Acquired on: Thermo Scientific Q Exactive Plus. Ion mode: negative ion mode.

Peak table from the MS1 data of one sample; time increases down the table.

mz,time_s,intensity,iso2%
158.0460,76,2.7e5,-
227.0677,76,2.7e5,-
173.0570,76,2.7e5,-
201.0519,76,2.7e5,-
499.1301,76,2.6e5,-
413.1304,76,2.6e5,-
298.0427,76,2.6e5,-
181.0369,76,2.5e5,-
151.0180,76,2.5e5,-
112.0404,76,2.4e5,-
157.0141,76,2.4e5,-
355.0886,76,2.4e5,-
297.1193,76,2.4e5,-
324.1302,76,2.4e5,-
245.0781,76,2.3e5,-
187.0726,76,2.3e5,-
295.0672,76,2.3e5,-
201.1248,76,2.3e5,-
363.1412,76,2.2e5,-
136.0284,76,2.2e5,-
262.0934,76,2.2e5,-
385.1356,76,2.1e5,-
294.0836,76,2.1e5,-
221.0669,76,2.1e5,-
301.1043,76,2.0e5,-
185.0681,76,2.0e5,-
143.0352,76,1.9e5,-
237.0376,76,1.8e5,-
89.2320,76,1.8e5,-
216.0878,76,1.8e5,-
145.0508,76,1.7e5,-
166.0147,76,1.7e5,-
180.0339,76,1.7e5,-
351.0573,76,1.6e5,-
190.0722,76,1.6e5,-
94.0299,76,1.6e5,-
353.0483,76,1.6e5,-
337.0778,76,1.6e5,-
170.9998,76,1.6e5,-
242.1149,76,1.6e5,-
187.0016,76,1.6e5,-
263.0774,76,1.6e5,-
261.0731,76,1.5e5,-
232.0830,76,1.5e5,-
220.0288,76,1.5e5,-
355.1251,76,1.5e5,-
184.0729,76,1.4e5,-
330.9421,76,1.4e5,-
116.0354,76,1.4e5,-
231.0625,76,1.3e5,-
230.0672,76,1.3e5,-
247.0937,76,1.3e5,-
272.0779,76,1.3e5,-
309.0830,76,1.3e5,-
419.1308,76,1.2e5,-
330.1311,76,1.2e5,-
185.0569,76,1.2e5,-
187.0422,76,1.2e5,-
271.0939,76,1.1e5,-
280.1039,76,1.1e5,-
325.1144,76,1.1e5,-
341.1096,76,1.1e5,-
253.0932,76,1.1e5,-
237.0620,76,1.1e5,-
151.0399,76,1.1e5,-
219.0512,76,1.0e5,-
275.0778,76,1.0e5,-
294.1198,76,9.9e4,-
283.1039,76,9.8e4,-
198.0410,76,9.6e4,-
187.0363,76,9.6e4,-
278.0342,76,9.2e4,-
248.0781,76,9.2e4,-
173.0456,76,9.0e4,-
313.0792,76,8.3e4,-
250.0394,76,8.0e4,-
142.0622,76,7.9e4,-
176.0567,76,7.7e4,-
371.1201,76,7.7e4,-
126.0310,76,7.6e4,-
215.1040,77,7.8e5,-
160.0617,77,7.2e5,-
269.0890,77,7.1e5,-
260.0779,77,5.9e5,-
130.0511,77,3.8e5,-
336.1304,77,3.2e5,-
186.0411,77,2.8e5,-
200.0567,77,2.2e5,-
87.0452,77,2.1e5,-
216.0515,77,2.1e5,-
97.4390,77,1.9e5,-
273.1096,77,1.8e5,-
291.0725,77,1.8e5,-
265.0568,77,1.7e5,-
217.0355,77,1.6e5,-
337.0446,77,1.5e5,-
189.0521,77,1.5e5,-
156.0306,77,1.5e5,-
323.0990,77,1.5e5,-
160.0439,77,1.4e5,-
295.1036,77,1.3e5,-
303.1202,77,1.2e5,-
313.0047,77,1.2e5,-
377.1569,77,1.2e5,-
217.1197,77,1.2e5,-
195.0336,77,1.1e5,-
313.1148,77,1.1e5,-
338.1095,77,1.1e5,-
132.6717,77,1.1e5,-
248.0238,77,9.7e4,-
347.1104,77,9.7e4,-
391.1359,77,9.5e4,-
249.0622,77,9.4e4,-
339.0937,77,8.5e4,-
289.0681,77,7.1e4,-
293.0884,77,7.0e4,-
231.0278,77,4.1e5,-
245.0648,77,2.8e5,-
183.0161,77,1.6e5,-
305.0647,77,1.6e5,-
176.0024,77,1.2e5,-
261.0387,77,1.2e5,-
231.0684,77,1.1e5,-
354.1409,77,9.5e4,-
233.0670,77,7.0e4,-
201.0382,78,2.2e5,-
231.9678,78,1.9e5,-
217.0123,78,1.6e5,-
214.0225,78,1.4e5,-
232.9759,78,1.3e5,-
144.0668,79,3.2e5,-
170.0462,79,2.9e5,-
171.0414,79,1.5e5,-
173.0821,79,1.4e5,-
243.9682,79,1.2e5,-
165.0420,79,1.1e5,-
196.9574,79,1.1e5,-
188.9497,79,9.7e4,-
154.0512,79,9.6e4,-
320.0629,80,2.0e5,-
248.0602,80,1.8e5,-
377.0677,80,8.2e4,-
182.9938,81,6.9e5,-
139.0039,81,9.8e4,-
100.0405,81,9.7e4,-
179.0215,81,7.1e4,-
404.0471,81,7.1e4,-
303.0410,81,5.8e5,-
361.1412,81,4.5e5,-
245.1146,81,4.0e5,-
383.1229,81,3.9e5,-
303.0838,81,2.5e5,-
399.0967,81,2.4e5,-
596.1339,81,1.9e5,-
226.0724,81,1.6e5,-
163.0404,81,1.4e5,-
95.0140,81,1.3e5,-
360.1306,81,8.2e4,-
345.1785,81,7.2e4,-
224.0061,81,7.1e4,-
203.1042,82,2.5e5,-
285.0304,82,2.0e5,-
149.0471,82,1.9e5,-
165.0228,82,1.5e5,-
231.1354,82,1.2e5,-
325.9974,82,1.1e5,-
248.0543,82,1.0e5,-
334.0053,82,8.3e4,-
181.0638,82,8.1e4,-
257.0783,82,7.4e4,-
144.0304,82,1.2e5,-
270.1100,82,7.1e4,-
99.0089,83,4.8e5,-
174.0775,83,3.8e5,-
308.0814,83,1.8e5,-
190.9290,83,1.5e5,-
558.1792,83,9.6e4,-
352.0130,83,9.1e4,-
88.0042,84,1.1e5,-
671.2163,85,2.0e5,-
254.0708,86,1.6e5,-
230.1150,86,1.3e5,-
117.0149,86,3.4e5,-
187.1090,86,1.9e5,-
260.0238,87,9.5e5,5
187.0251,87,5.8e5,-
274.9504,87,1.5e5,-
179.0021,87,1.4e5,-
174.7787,87,1.3e5,-
331.0079,87,9.5e4,-
394.9737,87,8.3e4,-
215.9943,87,7.3e4,-
113.0246,87,4.8e5,-
373.0394,87,4.5e5,-
315.0339,87,2.9e5,-
404.9768,87,2.4e5,-
389.0136,87,1.9e5,-
403.9689,87,1.4e5,-
346.9712,87,1.2e5,-
345.9632,87,9.2e4,-
